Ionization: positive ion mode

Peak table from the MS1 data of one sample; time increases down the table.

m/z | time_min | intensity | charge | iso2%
416.363 | 9.88 | 5.3e3 | 1 | -
209.200 | 10.00 | 2.2e4 | - | -
332.329 | 10.00 | 1.7e4 | - | -
140.998 | 10.00 | 1.1e4 | - | -
338.340 | 10.00 | 1.0e4 | - | -
316.934 | 10.00 | 7.5e3 | - | -
167.991 | 10.00 | 7.5e3 | - | -
100.112 | 10.00 | 5.3e3 | - | -
786.596 | 10.01 | 1.0e4 | - | -
359.239 | 10.01 | 5.3e3 | - | -
166.107 | 10.04 | 6.5e3 | - | -
217.104 | 10.05 | 9.5e3 | - | -
236.070 | 10.05 | 5.9e3 | - | -
809.577 | 10.11 | 5.2e3 | - | -
166.105 | 10.19 | 7.3e3 | - | -
220.023 | 10.19 | 5.3e3 | - | -
123.091 | 10.19 | 1.4e4 | - | -
761.588 | 10.19 | 5.2e3 | - | -
532.384 | 10.20 | 6.2e3 | - | -
229.141 | 10.23 | 9.5e3 | - | -
217.104 | 10.27 | 1.0e4 | - | -
236.070 | 10.27 | 6.1e3 | - | -
236.073 | 10.36 | 5.7e3 | - | -
261.130 | 10.41 | 1.0e4 | - | -
220.023 | 10.46 | 5.8e3 | - | -
806.565 | 10.49 | 6.5e3 | - | -
370.353 | 10.50 | 2.2e4 | 1 | -
140.998 | 10.50 | 1.2e4 | - | -
338.342 | 10.50 | 1.2e4 | - | -
393.206 | 10.50 | 8.0e3 | - | -
310.307 | 10.50 | 7.4e3 | - | -
111.091 | 10.51 | 1.4e4 | 1 | -
97.076 | 10.52 | 1.0e4 | - | -
125.086 | 10.53 | 3.0e4 | - | -
102.128 | 10.56 | 3.2e4 | 1 | -
437.194 | 10.56 | 5.6e3 | - | -
301.075 | 10.57 | 7.8e3 | - | -
254.141 | 10.57 | 5.3e3 | - | -
441.298 | 10.57 | 5.1e3 | - | -
106.059 | 10.58 | 2.8e4 | - | -
361.236 | 10.58 | 2.2e4 | - | -
121.966 | 10.58 | 1.4e4 | - | -
149.931 | 10.58 | 1.4e4 | - | -
145.265 | 10.58 | 1.3e4 | - | -
185.114 | 10.58 | 1.0e4 | - | -
532.385 | 10.58 | 8.5e3 | 1 | -
326.876 | 10.58 | 6.4e3 | 1 | -
425.215 | 10.58 | 5.7e3 | 1 | -
118.123 | 10.58 | 3.1e4 | - | -
158.965 | 10.58 | 3.1e4 | - | -
669.415 | 10.58 | 2.5e4 | 1 | -
359.238 | 10.58 | 1.9e4 | - | -
217.104 | 10.58 | 1.7e4 | - | -
166.107 | 10.58 | 1.6e4 | - | -
229.141 | 10.58 | 1.5e4 | - | -
148.087 | 10.58 | 1.4e4 | - | -
713.441 | 10.58 | 1.3e4 | 1 | -
138.102 | 10.58 | 1.0e4 | - | -
576.409 | 10.58 | 1.0e4 | - | -
189.113 | 10.58 | 7.6e3 | - | -
150.102 | 10.58 | 6.8e3 | - | -
447.903 | 10.58 | 6.4e3 | - | -
162.103 | 10.58 | 5.7e3 | - | -
261.130 | 10.59 | 3.5e4 | - | -
110.071 | 10.59 | 8.3e3 | - | -
620.434 | 10.59 | 7.9e3 | 1 | -
206.140 | 10.59 | 5.4e3 | - | -
666.484 | 10.59 | 2.8e4 | - | -
305.158 | 10.59 | 2.7e4 | - | -
872.545 | 10.59 | 2.5e4 | - | -
823.535 | 10.59 | 2.3e4 | - | -
749.514 | 10.59 | 2.0e4 | - | -
854.565 | 10.59 | 8.0e3 | - | -
912.519 | 10.60 | 2.0e4 | - | -
802.522 | 10.60 | 1.9e4 | 1 | -
810.886 | 10.60 | 1.4e4 | - | -
896.542 | 10.60 | 1.3e4 | - | -
721.472 | 10.60 | 1.2e4 | - | -
866.514 | 10.60 | 8.8e3 | - | -
344.297 | 10.60 | 7.3e3 | - | -
703.844 | 10.60 | 3.3e4 | - | -
198.940 | 10.60 | 3.2e4 | - | -
858.590 | 10.60 | 2.9e4 | 1 | -
764.553 | 10.60 | 2.8e4 | 2 | -
767.554 | 10.60 | 2.8e4 | - | -
764.063 | 10.60 | 2.5e4 | 1 | 42
494.809 | 10.60 | 2.3e4 | - | -
273.917 | 10.60 | 2.2e4 | - | -
385.901 | 10.60 | 1.9e4 | - | -
825.537 | 10.60 | 1.8e4 | 1 | -
784.864 | 10.60 | 1.4e4 | - | -
383.785 | 10.60 | 1.3e4 | - | -
894.545 | 10.60 | 1.3e4 | - | -
362.887 | 10.60 | 1.2e4 | - | -
820.615 | 10.60 | 1.1e4 | - | -
747.491 | 10.60 | 1.1e4 | - | -
856.572 | 10.60 | 1.1e4 | - | -
785.075 | 10.60 | 1.1e4 | 1 | -
199.948 | 10.60 | 1.0e4 | - | -
777.062 | 10.60 | 9.7e3 | - | -
778.073 | 10.60 | 8.7e3 | - | -
453.786 | 10.60 | 6.2e3 | - | -
386.761 | 10.61 | 3.5e4 | 2 | -
395.759 | 10.61 | 3.3e4 | - | -
603.531 | 10.61 | 3.2e4 | - | -
392.783 | 10.61 | 3.2e4 | 2 | -
477.756 | 10.61 | 3.1e4 | - | -
751.048 | 10.61 | 3.0e4 | 1 | -
793.065 | 10.61 | 3.0e4 | 2 | -
763.608 | 10.61 | 2.9e4 | - | -
717.585 | 10.61 | 2.9e4 | - | -
773.619 | 10.61 | 2.9e4 | - | -
474.835 | 10.61 | 2.7e4 | - | -
627.533 | 10.61 | 2.7e4 | 1 | -
361.272 | 10.61 | 2.7e4 | - | -
792.060 | 10.61 | 2.6e4 | - | -
731.603 | 10.61 | 2.5e4 | - | -
404.788 | 10.61 | 2.5e4 | - | -
410.760 | 10.61 | 2.2e4 | 2 | -
771.617 | 10.61 | 2.2e4 | - | -
805.070 | 10.61 | 2.2e4 | - | -
689.557 | 10.61 | 2.1e4 | - | -
394.749 | 10.61 | 2.1e4 | - | -
405.792 | 10.61 | 2.0e4 | 2 | -
797.628 | 10.61 | 2.0e4 | - | -
700.526 | 10.61 | 2.0e4 | - | -
463.740 | 10.61 | 2.0e4 | - | -
416.779 | 10.61 | 1.9e4 | 2 | -
575.502 | 10.61 | 1.9e4 | - | -
339.218 | 10.61 | 1.9e4 | - | -
716.520 | 10.61 | 1.8e4 | - | -
336.219 | 10.61 | 1.8e4 | - | -
736.592 | 10.61 | 1.7e4 | - | -
702.541 | 10.61 | 1.7e4 | - | -
738.531 | 10.61 | 1.6e4 | - | -
871.545 | 10.61 | 1.5e4 | - | -
331.845 | 10.61 | 1.4e4 | - | -
497.199 | 10.61 | 1.4e4 | - | -
730.529 | 10.61 | 1.3e4 | - | -
385.280 | 10.61 | 1.2e4 | - | -
729.588 | 10.61 | 1.2e4 | - | -
476.749 | 10.61 | 1.2e4 | - | -
346.259 | 10.61 | 1.2e4 | - | -
378.274 | 10.61 | 1.1e4 | - | -
544.337 | 10.61 | 1.1e4 | - | -
611.546 | 10.61 | 1.1e4 | - | -
594.486 | 10.61 | 1.1e4 | - | -
868.518 | 10.61 | 1.1e4 | - | -
422.231 | 10.61 | 1.0e4 | - | -
625.518 | 10.61 | 1.0e4 | - | -
772.064 | 10.61 | 1.0e4 | - | -
426.818 | 10.61 | 1.0e4 | - | -
831.547 | 10.61 | 9.5e3 | - | -
295.195 | 10.61 | 9.1e3 | - | -
437.781 | 10.61 | 9.1e3 | - | -
461.803 | 10.61 | 9.0e3 | - | -
408.769 | 10.61 | 9.0e3 | - | -
473.729 | 10.61 | 9.0e3 | - | -
223.990 | 10.61 | 8.6e3 | - | -
387.778 | 10.61 | 8.3e3 | - | -
763.054 | 10.61 | 8.1e3 | - | -
369.742 | 10.61 | 7.9e3 | - | -
360.220 | 10.61 | 7.6e3 | - | -
293.178 | 10.61 | 7.5e3 | - | -
380.776 | 10.61 | 6.9e3 | - | -
370.750 | 10.61 | 6.9e3 | - | -
528.307 | 10.61 | 6.8e3 | - | -
451.740 | 10.61 | 6.8e3 | - | -
320.194 | 10.61 | 6.7e3 | - | -
502.494 | 10.61 | 5.4e3 | - | -
798.524 | 10.61 | 3.3e4 | 1 | 30
502.293 | 10.61 | 3.1e4 | 1 | -
381.740 | 10.61 | 2.3e4 | - | -
577.518 | 10.61 | 2.1e4 | 1 | -
426.322 | 10.61 | 2.1e4 | - | -
476.311 | 10.61 | 2.0e4 | - | -
601.514 | 10.61 | 1.7e4 | 1 | -
380.269 | 10.61 | 1.7e4 | - | -
815.693 | 10.61 | 1.6e4 | - | -
242.913 | 10.61 | 1.5e4 | - | -
382.247 | 10.61 | 1.4e4 | 2 | -
143.981 | 10.61 | 1.3e4 | - | -
599.501 | 10.61 | 1.0e4 | - | -
423.773 | 10.61 | 9.5e3 | - | -
404.260 | 10.61 | 8.8e3 | - | -
605.548 | 10.61 | 8.3e3 | - | -
489.753 | 10.61 | 8.1e3 | - | -
485.736 | 10.61 | 7.7e3 | - | -
391.283 | 10.61 | 7.3e3 | - | -
450.736 | 10.61 | 7.2e3 | - | -
265.903 | 10.61 | 7.1e3 | - | -
484.289 | 10.61 | 7.0e3 | - | -
522.358 | 10.61 | 6.9e3 | - | -
414.740 | 10.61 | 6.2e3 | - | -
345.216 | 10.61 | 6.0e3 | - | -
583.503 | 10.61 | 5.9e3 | - | -
271.916 | 10.62 | 3.1e4 | - | -
100.957 | 10.62 | 1.9e4 | - | -
407.757 | 10.62 | 1.6e4 | - | -
299.886 | 10.62 | 1.3e4 | - | -
343.785 | 10.62 | 1.2e4 | - | -
384.281 | 10.62 | 8.4e3 | - | -
407.761 | 10.62 | 1.5e4 | - | -
379.250 | 10.62 | 1.3e4 | - | -
335.167 | 10.62 | 6.0e3 | - | -
943.398 | 10.63 | 2.3e4 | - | -
124.957 | 10.63 | 1.8e4 | - | -
163.988 | 10.63 | 1.7e4 | - | -
971.411 | 10.63 | 1.0e4 | - | -
167.984 | 10.63 | 8.5e3 | - | -
225.911 | 10.63 | 2.9e4 | - | -
90.507 | 10.63 | 2.6e4 | - | -
369.350 | 10.63 | 1.9e4 | 1 | -
163.991 | 10.63 | 1.6e4 | - | -
133.929 | 10.63 | 1.4e4 | - | -
126.971 | 10.63 | 1.2e4 | - | -
186.956 | 10.63 | 1.1e4 | - | -
156.986 | 10.63 | 1.0e4 | - | -
279.096 | 10.63 | 9.0e3 | - | -
108.962 | 10.63 | 6.0e3 | - | -
204.890 | 10.63 | 5.8e3 | - | -
296.860 | 10.63 | 5.1e3 | - | -
131.930 | 10.64 | 2.8e4 | - | -
174.955 | 10.64 | 2.6e4 | - | -
241.884 | 10.64 | 2.5e4 | - | -
125.083 | 10.64 | 1.3e4 | - | -
182.961 | 10.64 | 1.2e4 | - | -
197.916 | 10.64 | 1.1e4 | - | -
238.943 | 10.64 | 1.0e4 | - | -
91.506 | 10.64 | 9.9e3 | - | -
148.087 | 10.64 | 8.0e3 | - | -
243.919 | 10.64 | 7.2e3 | - | -
201.976 | 10.64 | 7.1e3 | - | -
101.951 | 10.64 | 6.7e3 | - | -
117.958 | 10.64 | 6.6e3 | - | -
209.939 | 10.64 | 6.3e3 | - | -
266.935 | 10.64 | 5.7e3 | - | -
184.003 | 10.64 | 1.9e4 | - | -
99.513 | 10.64 | 8.2e3 | - | -
149.083 | 10.64 | 7.5e3 | - | -
237.866 | 10.64 | 7.3e3 | - | -
261.891 | 10.64 | 6.9e3 | - | -
254.915 | 10.64 | 6.4e3 | - | -
81.522 | 10.65 | 3.1e4 | - | -
111.984 | 10.65 | 2.0e4 | - | -
115.963 | 10.65 | 1.9e4 | - | -
118.065 | 10.65 | 1.4e4 | - | -
278.891 | 10.65 | 1.2e4 | - | -
163.097 | 10.65 | 9.5e3 | - | -
165.113 | 10.65 | 9.3e3 | - | -
262.919 | 10.65 | 6.0e3 | - | -
68.994 | 10.66 | 1.1e4 | - | -
61.008 | 10.66 | 1.1e4 | - | -
129.952 | 10.66 | 7.8e3 | - | -
89.508 | 10.66 | 3.4e4 | - | -
303.882 | 10.66 | 8.4e3 | - | -
247.894 | 10.67 | 2.3e4 | - | -
123.040 | 10.67 | 1.8e4 | - | -
258.887 | 10.67 | 1.3e4 | - | -
126.956 | 10.67 | 1.0e4 | - | -
149.956 | 10.67 | 8.1e3 | - | -
169.977 | 10.67 | 3.0e4 | - | -
176.971 | 10.67 | 8.8e3 | - | -
275.888 | 10.68 | 1.8e4 | - | -
288.920 | 10.68 | 9.9e3 | - | -
189.961 | 10.68 | 6.0e3 | - | -
392.814 | 10.68 | 1.5e4 | - | -
82.014 | 10.68 | 8.5e3 | - | -
299.891 | 10.68 | 5.1e3 | - | -
255.945 | 10.69 | 3.4e4 | - | -
73.532 | 10.69 | 5.4e3 | - | -
244.949 | 10.69 | 5.3e3 | - | -
219.899 | 10.70 | 3.5e4 | - | -
112.956 | 10.70 | 3.0e4 | - | -
260.925 | 10.70 | 2.5e4 | - | -
347.817 | 10.70 | 8.8e3 | - | -
156.042 | 10.70 | 8.2e3 | - | -
126.102 | 10.70 | 7.2e3 | - | -
89.941 | 10.70 | 6.0e3 | - | -
167.013 | 10.70 | 2.2e4 | - | -
273.951 | 10.70 | 6.2e3 | - | -
232.927 | 10.71 | 1.3e4 | - | -
208.943 | 10.71 | 3.3e4 | - | -
297.873 | 10.71 | 1.0e4 | - | -
236.939 | 10.72 | 1.0e4 | - | -
171.992 | 10.73 | 1.6e4 | - | -
237.910 | 10.73 | 7.3e3 | - | -
148.976 | 10.73 | 6.7e3 | - | -
236.939 | 10.75 | 9.7e3 | - | -
199.188 | 10.76 | 5.3e3 | - | -
302.928 | 10.78 | 7.9e3 | - | -
248.897 | 10.79 | 6.4e3 | - | -
218.974 | 10.81 | 1.4e4 | - | -
98.513 | 10.81 | 8.0e3 | - | -
115.978 | 10.82 | 6.1e3 | - | -
261.898 | 10.82 | 6.6e3 | - | -
234.946 | 10.83 | 7.1e3 | - | -
219.899 | 10.84 | 1.1e4 | - | -
195.959 | 10.86 | 5.6e3 | - | -
276.895 | 10.87 | 1.0e4 | - | -
236.942 | 10.88 | 9.1e3 | - | -
155.993 | 10.89 | 5.3e3 | - | -
318.899 | 10.89 | 9.9e3 | - | -
259.895 | 10.90 | 9.0e3 | - | -
248.900 | 10.90 | 6.9e3 | - | -
261.898 | 10.90 | 6.0e3 | - | -
334.871 | 10.91 | 6.9e3 | - | -
114.074 | 10.92 | 1.8e4 | - | -
114.966 | 10.93 | 1.3e4 | - | -
260.925 | 10.93 | 6.7e3 | - | -
307.905 | 10.93 | 6.0e3 | - | -
234.946 | 10.94 | 8.0e3 | - | -
145.956 | 10.95 | 5.8e3 | - | -
111.973 | 10.95 | 1.3e4 | - | -
323.879 | 10.95 | 5.4e3 | - | -
316.051 | 11.00 | 3.0e4 | - | -
198.938 | 11.00 | 1.9e4 | - | -
77.037 | 11.00 | 1.4e4 | - | -
231.903 | 11.00 | 1.1e4 | - | -
350.831 | 11.00 | 1.0e4 | - | -
220.868 | 11.00 | 8.0e3 | - | -
229.143 | 11.00 | 5.8e3 | - | -
287.888 | 11.01 | 2.4e4 | - | -
142.082 | 11.01 | 1.4e4 | - | -
259.895 | 11.01 | 1.0e4 | - | -
234.946 | 11.01 | 7.1e3 | - | -
200.995 | 11.01 | 1.2e4 | - | -
236.939 | 11.01 | 9.6e3 | - | -
323.876 | 11.01 | 5.4e3 | - | -
219.899 | 11.03 | 6.9e3 | - | -
248.900 | 11.04 | 6.3e3 | - | -
261.898 | 11.05 | 5.4e3 | - | -
219.896 | 11.05 | 6.4e3 | - | -
155.981 | 11.08 | 5.2e3 | - | -
305.900 | 11.09 | 5.5e3 | - | -
97.968 | 11.10 | 2.0e4 | - | -
259.892 | 11.10 | 8.4e3 | - | -
260.922 | 11.10 | 5.2e3 | - | -
142.973 | 11.11 | 1.3e4 | - | -
236.942 | 11.12 | 8.6e3 | - | -
261.898 | 11.16 | 5.1e3 | - | -
142.968 | 11.18 | 1.4e4 | - | -
236.939 | 11.22 | 8.3e3 | - | -
259.895 | 11.23 | 5.2e3 | - | -
219.896 | 11.25 | 5.8e3 | - | -
261.895 | 11.27 | 5.1e3 | - | -
219.899 | 11.27 | 5.4e3 | - | -
165.048 | 11.29 | 5.4e3 | - | -
273.951 | 11.32 | 1.2e4 | - | -
232.930 | 11.35 | 5.2e3 | - | -
273.955 | 11.36 | 1.2e4 | - | -
219.896 | 11.36 | 5.2e3 | - | -
219.899 | 11.39 | 5.1e3 | - | -
203.034 | 11.41 | 5.9e3 | - | -
236.939 | 11.42 | 7.7e3 | - | -
232.927 | 11.42 | 5.3e3 | - | -
185.115 | 11.47 | 6.6e3 | - | -
77.037 | 11.50 | 2.1e4 | - | -
198.939 | 11.50 | 2.1e4 | - | -
100.110 | 11.50 | 1.2e4 | - | -
220.873 | 11.50 | 1.1e4 | - | -
231.907 | 11.50 | 1.1e4 | - | -
368.841 | 11.50 | 6.1e3 | - | -
165.045 | 11.54 | 6.2e3 | - | -
230.889 | 11.56 | 1.1e4 | - | -
257.979 | 11.61 | 5.5e3 | - | -
232.930 | 11.63 | 6.3e3 | - | -
232.930 | 11.70 | 5.6e3 | - | -
230.889 | 11.74 | 8.9e3 | - | -
165.049 | 11.79 | 6.2e3 | - | -
230.889 | 11.84 | 7.9e3 | - | -
257.979 | 11.84 | 5.7e3 | - | -
236.939 | 11.86 | 5.8e3 | - | -
255.945 | 11.90 | 8.1e3 | - | -
257.979 | 11.95 | 6.0e3 | - | -
